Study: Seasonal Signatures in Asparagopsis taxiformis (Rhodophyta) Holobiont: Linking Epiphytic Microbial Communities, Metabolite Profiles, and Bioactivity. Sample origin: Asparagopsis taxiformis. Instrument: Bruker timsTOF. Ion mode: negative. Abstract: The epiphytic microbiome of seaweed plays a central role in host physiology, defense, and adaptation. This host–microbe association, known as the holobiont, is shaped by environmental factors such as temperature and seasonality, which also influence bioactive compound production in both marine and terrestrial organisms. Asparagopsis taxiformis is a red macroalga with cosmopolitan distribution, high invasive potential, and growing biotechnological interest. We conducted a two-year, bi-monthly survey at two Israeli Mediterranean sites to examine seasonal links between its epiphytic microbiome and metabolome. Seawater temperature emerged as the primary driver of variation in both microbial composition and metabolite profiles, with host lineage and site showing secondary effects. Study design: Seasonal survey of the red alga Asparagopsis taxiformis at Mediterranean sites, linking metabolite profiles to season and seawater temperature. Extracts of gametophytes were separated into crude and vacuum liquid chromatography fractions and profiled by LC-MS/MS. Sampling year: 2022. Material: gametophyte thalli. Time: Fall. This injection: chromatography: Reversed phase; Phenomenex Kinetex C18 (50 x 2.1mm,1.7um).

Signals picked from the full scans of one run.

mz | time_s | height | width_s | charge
671.504 | 337 | 4.9e3 | 9 | -
442.679 | 337 | 4.8e3 | 8 | -
282.844 | 337 | 3.9e3 | 30 | -
590.595 | 337 | 3.5e3 | 16 | -
669.507 | 337 | 3.3e3 | 9 | -
673.503 | 337 | 3.1e3 | 8 | -
439.680 | 337 | 3.1e3 | 5 | -
592.592 | 337 | 3.0e3 | 12 | -
444.676 | 337 | 2.7e3 | 8 | -
476.723 | 337 | 2.5e3 | 24 | -
428.745 | 337 | 2.1e3 | 37 | -
284.842 | 337 | 2.1e3 | 30 | -
380.827 | 337 | 2.0e3 | 5 | -
576.579 | 337 | 1.9e3 | 22 | -
224.876 | 337 | 1.7e3 | 53 | -
160.922 | 337 | 1.6e3 | 34 | -
630.610 | 337 | 1.3e3 | 11 | -
494.654 | 338 | 5.1e3 | 6 | -
326.834 | 338 | 3.6e3 | 8 | -
280.846 | 338 | 2.0e3 | 32 | -
324.836 | 338 | 1.9e3 | 5 | -
624.538 | 338 | 1.5e3 | 5 | -
529.674 | 338 | 1.2e3 | 10 | -
450.782 | 339 | 3.7e3 | 7 | -
452.780 | 339 | 3.6e3 | 8 | -
558.673 | 339 | 2.4e3 | 31 | -
560.671 | 339 | 2.0e3 | 10 | -
488.750 | 339 | 1.3e3 | 12 | -
296.824 | 339 | 1.2e3 | 12 | -
498.605 | 340 | 7.9e3 | 9 | -
500.603 | 340 | 7.7e3 | 9 | -
492.734 | 340 | 7.0e3 | 7 | -
544.640 | 340 | 6.8e3 | 9 | -
546.637 | 340 | 6.5e3 | 9 | -
310.839 | 340 | 6.1e3 | 20 | -
396.672 | 340 | 4.6e3 | 9 | -
292.905 | 340 | 4.1e3 | 6 | -
404.664 | 340 | 3.8e3 | 11 | -
502.600 | 340 | 3.8e3 | 11 | -
420.714 | 340 | 3.1e3 | 9 | -
